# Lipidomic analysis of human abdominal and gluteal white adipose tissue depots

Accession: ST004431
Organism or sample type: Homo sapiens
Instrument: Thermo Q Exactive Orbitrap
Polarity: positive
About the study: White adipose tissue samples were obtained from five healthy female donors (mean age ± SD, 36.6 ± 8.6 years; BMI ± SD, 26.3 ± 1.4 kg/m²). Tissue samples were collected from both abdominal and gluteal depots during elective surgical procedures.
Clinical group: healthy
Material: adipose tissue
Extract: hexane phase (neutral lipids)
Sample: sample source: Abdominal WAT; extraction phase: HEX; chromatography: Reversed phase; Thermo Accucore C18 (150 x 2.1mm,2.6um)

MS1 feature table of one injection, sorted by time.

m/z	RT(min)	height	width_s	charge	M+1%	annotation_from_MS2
873.699	18.95	3.3e6	13	1	47	C55H94NaO6+
925.724	19.00	4.8e6	16	1	59
972.799	19.00	2.7e6	23	1	61	C63H106NO6+
832.740	19.04	1.5e8	18	1	58	TG 49:3, C52H94O6 [M+NH4]+
780.709	19.04	1.3e8	16	1	52	TG 45:1, C48H90O6 [M+NH4]+
785.663	19.04	9.4e6	16	1	49	C48H90NaO6+
837.694	19.08	9.6e6	16	1	62
912.762	19.08	2.2e6	13	1	60
806.724	19.13	1.4e8	29	1	56	TG 47:2, C50H92O6 [M+NH4]+
884.770	19.13	5.9e7	18	1	61
811.680	19.13	1.0e7	23	1	60	C50H92O6 [M+Na]+
889.726	19.13	3.7e6	16	1	67
804.779	19.13	2.2e6	13	1	59
827.655	19.13	1.8e6	13	1	53
858.755	19.17	1.2e8	21	1	61	TG 51:4, C54H96O6 [M+NH4]+
754.693	19.17	6.5e7	13	1	51	TG 43:0, C46H88O6 [M+NH4]+
863.711	19.17	9.0e6	16	1	60	C54H96O6 [M+Na]+
759.649	19.17	4.9e6	10	1	51	C46H88NaO6+
948.801	19.21	4.7e7	13	1	68
927.741	19.21	1.2e7	16	1	67
934.786	19.21	2.9e6	18	1	80	TG 57:8, C60H100O6 [M+NH4]+
953.755	19.21	2.9e6	13	1	69
921.830	19.21	2.8e6	18	-	-
943.706	19.21	2.3e6	34	1	68
922.786	19.26	2.1e8	16	1	65	TG 56:7, C59H100O6 [M+NH4]+
910.785	19.26	5.7e6	21	1	56	TG 55:6, C58H100O6 [M+NH4]+
887.751	19.26	2.0e6	10	-	-
851.710	19.30	3.9e7	13	1	60	C53H96O6 [M+Na]+
867.683	19.30	5.6e6	13	1	65
919.696	19.30	3.0e6	13	1	57
908.770	19.34	5.2e6	44	1	70	TG 55:7, C58H98O6 [M+NH4]+
974.819	19.34	2.1e6	50	1	67	TG 60:9, C63H104O6 [M+NH4]+
825.694	19.39	3.6e7	16	1	57	C51H94O6 [M+Na]+
841.667	19.39	4.0e6	13	1	59
603.535	19.39	3.8e6	10	1	46	C39H71O4+
820.740	19.43	1.5e9	16	1	57	TG 48:2, C51H94O6 [M+NH4]+
521.457	19.43	9.0e6	24	1	36	C33H61O4+
879.731	19.43	5.5e6	13	-	-
894.694	19.43	2.2e6	13	-	-
803.712	19.43	1.9e6	16	1	48	C51H94O6 [M+H]+
573.488	19.47	2.0e6	44	-	-
547.473	19.52	5.0e6	34	1	36	C35H63O4+
846.671	19.56	1.1e7	29	1	61
846.688	19.56	8.4e6	18	1	49
549.488	19.56	7.5e6	16	1	45	C35H65O4+
898.712	19.56	4.4e6	26	1	63
601.518	19.56	3.8e6	16	1	49	C39H69O4+
577.520	19.56	3.8e6	16	1	35
829.728	19.56	2.6e6	21	-	-	C53H97O6+
846.755	19.60	1.7e9	29	1	59	TG 50:3, C53H96O6 [M+NH4]+
898.786	19.60	1.2e9	21	1	62	TG 54:5, C57H100O6 [M+NH4]+
794.724	19.60	9.2e8	16	1	54
903.741	19.60	1.7e7	39	1	72	C57H100O6 [M+Na]+
799.678	19.60	1.4e7	16	1	62
815.653	19.60	2.0e6	21	-	-
881.760	19.65	1.9e6	16	-	-
575.504	19.69	5.6e6	18	1	37	C37H67O4+
599.505	19.69	2.3e6	24	1	39
872.859	19.74	9.9e6	26	1	63
855.740	19.74	3.9e6	18	1	43
768.708	19.78	3.1e8	16	1	52
948.802	19.78	3.0e7	16	1	72
523.473	19.78	6.9e6	18	1	50	C33H64O5 [M+H-H2O]+
773.665	19.78	5.9e6	13	1	54
495.441	19.78	4.6e6	26	1	32	C31H60O5 [M+H-H2O]+
872.657	19.78	3.6e6	39	1	62
872.632	19.78	1.8e6	24	-	-
872.771	19.82	1.6e9	26	1	61
893.701	19.82	3.6e6	29	1	70
877.725	19.87	3.6e7	26	1	63
872.841	19.87	7.4e6	26	1	62
945.710	19.87	2.4e6	21	-	-
922.786	19.95	1.7e8	13	1	66
927.740	19.95	5.3e6	16	1	57
834.756	20.00	4.5e8	16	1	58	TG 49:2, C52H96O6 [M+NH4]+
886.786	20.00	2.2e8	21	1	62	TG 53:4, C56H100O6 [M+NH4]+
782.724	20.00	5.5e7	13	1	51	TG 45:0, C48H92O6 [M+NH4]+
839.710	20.00	1.5e7	23	1	52
891.740	20.00	6.8e6	23	1	55
787.678	20.00	1.9e6	10	-	-	C48H92NaO6+
855.686	20.00	1.7e6	23	1	68	C52H96KO6+
780.707	20.04	3.6e6	13	1	52	TG 45:1, C48H90O6 [M+NH4]+
752.715	20.04	2.1e6	18	1	58	C47H94NO5+
896.770	20.08	7.3e7	13	1	60	TG 54:6, C57H98O6 [M+NH4]+
778.730	20.08	2.5e6	18	1	48
901.728	20.08	2.4e6	13	1	56
563.503	20.08	1.9e6	18	1	44	C36H67O4+
860.771	20.13	6.6e8	16	1	61	TG 51:3, C54H98O6 [M+NH4]+
808.740	20.13	4.0e8	13	1	56
950.817	20.13	8.7e7	21	1	71	TG 58:7, C61H104O6 [M+NH4]+
912.801	20.13	2.3e7	18	1	62	TG 55:5, C58H102O6 [M+NH4]+
865.725	20.13	2.2e7	16	1	58
936.802	20.13	4.3e6	23	1	69	TG 57:7, C60H102O6 [M+NH4]+
955.772	20.13	2.8e6	18	1	72	C61H104NaO6+
881.698	20.13	2.5e6	13	1	67
829.667	20.13	1.9e6	13	1	45
391.285	20.13	1.8e6	39	1	34
861.705	20.13	1.7e6	13	-	-
933.714	20.13	1.7e6	13	1	49
813.695	20.17	1.4e7	13	1	55
976.832	20.17	4.6e6	26	1	74	TG 60:8, C63H106O6 [M+NH4]+
924.802	20.21	4.4e8	16	1	66	TG 56:6, C59H102O6 [M+NH4]+
929.756	20.21	1.7e7	13	1	62	C59H102NaO6+
945.733	20.21	2.3e6	10	1	66
938.815	20.26	3.2e6	26	1	58	C60H104O6 [M+NH4]+
787.680	20.26	2.4e6	13	1	47	C48H92NaO6+
782.724	20.30	6.8e7	10	1	52	TG 45:0, C48H92O6 [M+NH4]+
879.741	20.35	4.0e7	13	1	59
575.504	20.35	1.1e7	44	1	43	C37H67O4+
875.719	20.35	7.1e6	13	-	-
895.716	20.35	4.5e6	13	1	58
905.755	20.43	1.9e7	16	1	58
900.802	20.48	2.2e9	16	1	63
603.535	20.48	6.1e6	18	1	39	C39H71O4+
883.774	20.48	2.9e6	10	1	48
921.725	20.48	2.2e6	18	1	77
848.772	20.52	1.8e9	16	1	59	TG 50:2, C53H98O6 [M+NH4]+
853.727	20.52	1.5e7	18	1	58	C53H98O6 [M+Na]+
549.488	20.52	1.0e7	31	1	39	C35H66O5 [M+H-H2O]+
900.876	20.52	6.8e6	21	-	-
900.921	20.52	4.1e6	13	-	-
869.704	20.56	1.8e6	16	1	71
874.787	20.65	2.7e9	21	1	60
601.520	20.65	6.0e6	31	1	40	C39H69O4+
857.761	20.65	3.7e6	16	1	53
874.876	20.69	1.4e7	21	1	66
874.857	20.69	1.1e7	18	1	53
577.520	20.69	8.0e6	21	1	36	C37H69O4+
874.901	20.69	6.0e6	24	1	52
874.647	20.69	2.5e6	18	1	85
822.756	20.74	1.2e9	18	1	57	TG 48:1, C51H96O6 [M+NH4]+
879.740	20.74	2.3e7	34	1	62	C55H100O6 [M+Na]+
827.710	20.74	1.4e7	29	1	56	C51H96O6 [M+Na]+
874.926	20.74	3.1e6	37	1	64
938.815	20.82	2.3e6	18	-	-	C60H104O6 [M+NH4]+
830.760	20.82	2.1e6	18	-	-
849.774	20.87	8.9e8	16	-	-
851.780	20.87	6.0e7	16	1	18
853.726	20.87	2.0e7	21	1	65	C53H98O6 [M+Na]+
898.784	20.87	8.3e6	18	1	75
551.504	20.87	7.5e6	16	1	35	C35H67O4+
856.774	20.87	4.0e6	18	1	51
848.881	20.87	3.9e6	26	1	61
804.746	20.87	2.1e6	13	1	57	C51H98NO5+
850.692	20.87	1.7e6	10	-	-
796.740	20.91	6.7e8	13	1	54	TG 46:0, C49H94O6 [M+NH4]+
952.832	20.91	4.7e7	34	1	66	TG 58:6, C61H106O6 [M+NH4]+
523.473	20.91	1.2e7	18	1	40	C33H64O5 [M+H-H2O]+
869.702	20.91	2.0e6	16	1	63
801.695	20.96	1.3e7	16	1	53	C49H94NaO6+
886.785	20.96	6.5e6	21	1	74	TG 53:4, C56H100O6 [M+NH4]+
912.800	20.96	3.7e6	26	1	84	TG 55:5, C58H102O6 [M+NH4]+
796.801	20.96	2.6e6	10	1	65
950.817	21.00	2.3e7	13	1	63
905.757	21.00	9.2e6	31	1	51
834.754	21.00	9.1e6	18	1	53	TG 49:2, C52H96O6 [M+NH4]+
926.817	21.04	2.0e8	16	1	67	TG 56:5, C59H104O6 [M+NH4]+
914.817	21.04	4.7e7	23	1	64	TG 55:4, C58H104O6 [M+NH4]+
862.856	21.04	3.1e6	16	-	-
930.833	21.04	1.8e6	16	-	-
862.787	21.09	1.0e9	16	1	60	TG 51:2, C54H100O6 [M+NH4]+
867.741	21.09	2.6e7	16	1	59
978.848	21.09	5.7e6	23	1	83	TG 60:7, C63H108O6 [M+NH4]+
931.772	21.09	5.0e6	16	1	62	C59H104O6 [M+Na]+
883.715	21.09	2.7e6	13	1	53	C54H100KO6+
589.520	21.09	2.1e6	21	1	36	C38H69O4+
810.756	21.13	1.1e8	16	1	55
860.771	21.13	1.5e7	13	1	52	TG 51:3, C54H98O6 [M+NH4]+
780.745	21.13	9.2e6	16	1	52	C49H94O5 [M+NH4]+
832.777	21.13	5.8e6	21	1	63	C53H98O5 [M+NH4]+
815.711	21.13	3.0e6	13	1	64
924.801	21.17	1.9e7	13	1	65	TG 56:6, C59H102O6 [M+NH4]+
808.738	21.17	6.8e6	10	1	64
836.772	21.22	8.1e8	13	1	59	TG 49:1, C52H98O6 [M+NH4]+
888.802	21.22	4.1e8	29	1	62	TG 53:3, C56H102O6 [M+NH4]+
841.726	21.22	2.5e7	10	1	55	C52H98O6 [M+Na]+
893.757	21.22	1.2e7	13	1	62	C56H102NaO6+
806.761	21.22	7.6e6	21	1	55	C51H96O5 [M+NH4]+
940.833	21.22	6.9e6	16	1	62	TG 57:5, C60H106O6 [M+NH4]+
563.504	21.22	5.7e6	21	1	42	C36H68O5 [M+H-H2O]+
537.489	21.22	3.8e6	16	1	45	C34H65O4+
858.792	21.22	3.3e6	16	1	77
837.857	21.22	3.1e6	10	-	-
391.285	21.22	2.2e6	23	-	-
857.702	21.22	2.1e6	10	1	80
836.688	21.26	4.4e6	10	-	-
909.812	21.26	3.5e6	13	1	25
754.729	21.26	2.3e6	10	-	-	C47H92O5 [M+NH4]+
772.753	21.30	1.8e6	8	-	-
907.772	21.35	4.1e7	16	1	56
902.745	21.35	1.5e7	16	1	83
902.673	21.35	3.7e6	16	-	-
923.749	21.35	3.3e6	16	1	73	C57H104KO6+
902.819	21.39	3.3e9	16	1	63	TG 54:3, C57H104O6 [M+NH4]+
603.535	21.39	1.9e7	26	1	47	C39H71O4+
885.795	21.39	3.3e6	16	-	-	C57H104O6 [M+H]+
928.832	21.43	9.6e7	16	1	65	TG 56:4, C59H106O6 [M+NH4]+
876.714	21.57	1.7e7	19	1	74
876.942	21.57	3.1e6	19	-	-
876.663	21.57	3.0e6	19	1	76
859.775	21.57	2.5e6	13	-	-	C55H102O6 [M+H]+
876.968	21.57	2.3e6	11	1	66
876.803	21.61	2.7e9	19	1	61	TG 52:2, C55H102O6 [M+NH4]+
860.778	21.61	2.5e6	13	-	-
897.729	21.61	2.0e6	19	1	77
881.757	21.65	2.2e7	21	1	60
876.733	21.65	1.6e7	16	1	56
877.640	21.65	1.7e6	21	3	88
851.859	21.74	4.3e6	18	-	-
952.833	21.74	2.6e6	16	-	-	TG 58:6, C61H106O6 [M+NH4]+
577.520	21.79	2.3e7	32	1	39	C37H69O4+
858.791	21.79	4.9e6	31	1	51
850.788	21.83	2.3e9	18	1	58
549.489	21.83	2.1e6	34	1	35	C35H66O5 [M+H-H2O]+
871.716	21.83	2.1e6	29	1	60
855.742	21.87	2.4e7	26	1	64
850.855	21.87	7.1e6	16	-	-
928.833	21.92	5.7e7	21	-	-	TG 56:4, C59H106O6 [M+NH4]+
888.801	21.92	9.2e6	31	1	56	TG 53:3, C56H102O6 [M+NH4]+
884.806	21.92	7.1e6	16	1	70
806.760	21.92	3.1e6	16	1	55	C51H96O5 [M+NH4]+
832.776	21.96	1.0e7	16	1	55	C53H102NO5+
575.504	21.96	2.8e6	18	1	32	C37H67O4+
927.820	21.96	2.3e6	13	-	-
579.536	22.01	2.8e6	13	1	36
824.772	22.05	9.8e8	13	1	56
551.504	22.05	1.9e7	26	1	37	C35H67O4+
523.473	22.05	3.2e6	16	1	41	C33H64O5 [M+H-H2O]+
825.856	22.05	3.1e6	16	-	-
825.840	22.05	2.3e6	13	-	-
862.785	22.09	4.6e7	16	1	64	TG 51:2, C54H100O6 [M+NH4]+
829.726	22.09	2.1e7	16	1	60
835.795	22.09	1.2e7	31	1	31
780.745	22.09	2.1e6	13	1	43	C49H98NO5+
845.701	22.09	1.7e6	18	1	60
890.818	22.14	6.4e8	16	1	61	TG 53:2, C56H104O6 [M+NH4]+
954.849	22.14	3.2e7	16	1	75	TG 58:5, C61H108O6 [M+NH4]+
980.863	22.14	3.7e6	26	1	65	TG 60:6, C63H110O6 [M+NH4]+
910.822	22.14	3.5e6	16	1	72
914.816	22.14	2.7e6	21	1	78	TG 55:4, C58H104O6 [M+NH4]+
860.808	22.18	2.3e7	16	1	62	C55H102O5 [M+NH4]+
895.772	22.18	1.9e7	16	1	62	C56H104O6 [M+Na]+
942.848	22.18	4.6e6	37	1	65	TG 57:4, C60H108O6 [M+NH4]+
890.910	22.18	3.3e6	16	-	-
591.536	22.18	3.0e6	24	1	51	C38H72O5 [M+H-H2O]+
563.540	22.18	2.9e6	16	1	41
911.748	22.18	2.2e6	10	1	51	C56H104KO6+
838.787	22.22	1.4e8	13	1	56	TG 49:0, C52H100O6 [M+NH4]+
916.833	22.22	8.0e7	29	1	66	TG 55:3, C58H106O6 [M+NH4]+
808.777	22.22	4.1e7	13	1	61	C51H98O5 [M+NH4]+
874.786	22.22	6.6e6	45	1	64
843.743	22.22	5.0e6	13	1	64
822.755	22.22	3.4e6	45	1	49	TG 48:1, C51H96O6 [M+NH4]+
921.788	22.22	2.8e6	18	1	64
846.792	22.22	2.3e6	13	1	59	C54H104NO5+
813.732	22.22	2.2e6	13	1	68
791.751	22.22	2.1e6	16	1	40
836.770	22.27	1.8e7	13	1	60	TG 49:1, C52H98O6 [M+NH4]+
848.771	22.27	4.5e6	45	1	71	TG 50:2, C53H98O6 [M+NH4]+
952.832	22.27	4.1e6	13	1	59
565.520	22.27	2.0e6	21	1	47	C36H69O4+
864.803	22.31	5.3e8	13	1	59	TG 51:1, C54H102O6 [M+NH4]+
834.792	22.31	2.0e7	34	-	-	C53H100O5 [M+NH4]+
869.757	22.31	1.9e7	13	1	63
930.849	22.35	1.0e9	13	1	66
864.733	22.35	2.5e6	10	1	51
537.525	22.35	2.0e6	21	1	38
956.863	22.40	5.3e7	13	1	66	TG 58:4, C61H110O6 [M+NH4]+
935.803	22.40	3.4e7	13	1	63
951.777	22.40	3.2e6	16	1	67
1003.794	22.40	2.5e6	16	1	77
961.822	22.40	1.7e6	21	1	69
782.760	22.44	1.3e7	13	1	53	C49H96O5 [M+NH4]+
982.877	22.44	4.0e6	16	1	64	TG 60:5, C63H112O6 [M+NH4]+
631.567	22.44	2.6e6	18	1	49	C41H75O4+
391.285	22.44	2.5e6	34	-	-
822.792	22.44	1.9e6	16	1	67
886.824	22.49	6.1e6	21	1	65	C57H108NO5+
912.837	22.49	5.2e6	10	-	-
848.807	22.49	2.6e6	13	1	62
977.779	22.53	3.1e6	21	1	64
909.787	22.57	4.7e7	21	1	62	C57H106O6 [M+Na]+
925.761	22.57	4.1e6	24	1	50	C57H106KO6+
904.741	22.62	1.8e7	18	1	62
904.760	22.62	1.4e7	13	1	62
904.714	22.62	5.6e6	18	1	88
887.805	22.62	3.0e6	10	-	-	C57H106O6 [M+H]+
904.687	22.62	2.6e6	18	1	59
904.834	22.66	2.6e9	18	1	63	TG 54:2, C57H106O6 [M+NH4]+
605.551	22.66	1.3e7	29	1	38	C39H73O4+
603.536	22.66	7.5e6	16	1	50	C39H71O4+
904.909	22.70	1.5e7	18	1	61
860.809	22.75	1.5e7	13	1	57
822.793	22.75	2.0e6	13	-	-
938.853	22.79	1.8e6	16	1	78
878.934	22.83	3.9e6	16	1	54
887.830	22.83	2.3e6	13	-	-
878.819	22.88	2.0e9	18	1	61	TG 52:1, C55H104O6 [M+NH4]+
883.773	22.88	3.8e7	21	1	65	C55H104O6 [M+Na]+
577.520	22.88	1.1e7	18	1	45	C37H69O4+
879.707	22.88	3.2e6	11	-	-
899.745	22.92	2.8e6	24	1	69	C55H104KO6+
834.792	22.97	1.4e7	16	1	61	C53H100O5 [M+NH4]+
951.757	22.97	3.4e6	21	1	50
916.831	23.01	5.3e6	18	1	72	TG 55:3, C58H106O6 [M+NH4]+
912.836	23.01	3.7e6	13	1	76
861.813	23.06	5.0e6	13	-	-
862.823	23.10	5.8e7	18	1	63
867.779	23.10	2.9e6	31	1	69
852.803	23.14	8.3e8	16	1	59
918.849	23.14	1.3e8	18	1	65	TG 55:2, C58H108O6 [M+NH4]+
857.758	23.14	3.3e7	16	1	57
890.816	23.14	2.7e7	16	1	61	TG 53:2, C56H104O6 [M+NH4]+
579.536	23.14	9.2e6	32	1	40	C37H71O4+
551.504	23.14	6.6e6	16	1	41
925.742	23.14	2.8e6	10	1	55
853.738	23.14	1.9e6	10	-	-
888.838	23.19	1.7e7	18	1	58	C57H110NO5+
923.804	23.19	5.7e6	24	1	61
808.776	23.19	5.4e6	13	1	56
873.731	23.19	2.6e6	16	1	64
866.818	23.27	8.6e7	13	1	60
944.864	23.27	1.1e7	32	1	68	TG 57:3, C60H110O6 [M+NH4]+
563.541	23.27	6.0e6	24	1	43
537.525	23.27	5.5e6	29	1	40
958.880	23.32	1.4e8	16	1	66	TG 58:3, C61H112O6 [M+NH4]+
836.808	23.32	1.1e8	16	1	58	C53H102O5 [M+NH4]+
841.763	23.32	1.1e7	16	1	55
963.835	23.32	8.1e6	18	1	63	C61H112NaO6+
871.773	23.32	4.8e6	16	1	78
819.781	23.32	4.3e6	16	1	54
892.834	23.36	3.0e8	13	1	63	TG 53:1, C56H106O6 [M+NH4]+
984.895	23.36	2.6e7	16	1	71	TG 60:4, C63H114O6 [M+NH4]+
897.788	23.36	1.9e7	13	1	68	C56H106O6 [M+Na]+
989.851	23.36	1.7e6	16	1	61
864.800	23.40	2.4e7	13	1	63
874.787	23.40	5.8e6	189	-	-
822.756	23.40	2.9e6	340	-	-	TG 48:1, C51H96O6 [M+NH4]+
849.775	23.40	2.7e6	221	-	-
982.879	23.40	2.4e6	37	1	65	TG 60:5, C63H112O6 [M+NH4]+
913.763	23.40	2.1e6	13	1	51	C56H106KO6+
901.805	23.40	2.0e6	45	-	-
869.756	23.40	1.7e6	11	1	66
850.824	23.45	5.0e6	13	1	67
848.809	23.45	2.2e6	16	1	71
940.869	23.45	2.1e6	18	1	63
810.792	23.54	3.5e7	13	1	61
815.748	23.54	3.8e6	13	1	63
793.764	23.54	2.5e6	13	1	45	C51H100O5 [M+H]+
932.789	23.58	5.9e6	16	1	68
932.964	23.58	5.2e6	18	1	59
953.793	23.58	5.0e6	18	1	60
876.839	23.58	3.0e6	16	1	62
932.740	23.58	1.9e6	16	1	65
932.866	23.62	8.7e8	18	1	65	TG 56:2, C59H110O6 [M+NH4]+
937.818	23.62	5.0e7	18	1	64
1005.808	23.62	4.0e6	18	1	64
633.583	23.62	2.2e6	24	1	49	C41H77O4+
962.895	23.62	2.0e6	37	-	-
932.944	23.67	2.1e6	18	1	72
603.535	23.67	1.9e6	16	1	44	C39H71O4+
888.840	23.71	1.5e7	13	1	58
972.895	23.71	1.1e7	13	1	70	TG 59:3, C62H114O6 [M+NH4]+
916.871	23.71	3.1e6	13	1	63
914.856	23.71	2.7e6	16	1	48
824.808	23.71	2.2e6	13	1	56
851.827	23.75	2.6e6	13	-	-
906.850	23.84	1.3e9	16	1	63	TG 54:1, C57H108O6 [M+NH4]+
979.791	23.84	5.7e6	21	1	52
607.567	23.84	3.0e6	29	1	38
911.803	23.89	5.8e7	24	1	63
906.944	23.89	9.2e6	16	1	48
605.551	23.89	8.0e6	16	1	43	C39H73O4+
906.776	23.89	6.2e6	18	1	62
862.824	23.97	1.2e7	13	1	65
927.777	23.97	4.6e6	24	1	56	C57H108KO6+
890.855	24.06	5.3e7	13	1	61
946.880	24.06	3.4e7	18	1	68	TG 57:2, C60H112O6 [M+NH4]+
895.810	24.06	5.9e6	13	1	64
591.572	24.06	3.7e6	26	1	44
951.835	24.06	2.7e6	18	1	66
824.808	24.06	2.2e6	13	1	65
880.834	24.15	4.3e8	13	1	60	TG 52:0, C55H106O6 [M+NH4]+
986.912	24.15	5.0e7	13	1	66	TG 60:3, C63H116O6 [M+NH4]+
885.789	24.15	3.4e7	16	1	62	C55H106O6 [M+Na]+
918.847	24.15	5.9e6	18	1	67	TG 55:2, C58H108O6 [M+NH4]+
579.536	24.15	4.4e6	13	1	46	C37H71O4+
953.776	24.15	2.5e6	13	1	63
1012.927	24.19	3.8e6	18	1	75	TG 62:4, C65H118O6 [M+NH4]+
901.762	24.19	3.2e6	16	1	57
880.764	24.19	2.7e6	13	-	-
881.763	24.19	2.4e6	29	-	-
848.771	24.24	4.7e6	303	-	-	TG 50:2, C53H98O6 [M+NH4]+
836.808	24.24	2.9e6	16	1	63
823.759	24.24	1.7e6	248	-	-
864.840	24.28	7.6e7	13	1	60
894.848	24.28	3.2e7	16	1	62	TG 53:0, C56H108O6 [M+NH4]+
900.805	24.28	4.1e6	42	-	-
565.556	24.28	3.8e6	13	1	38
899.804	24.28	3.4e6	18	-	-	C56H108NaO6+
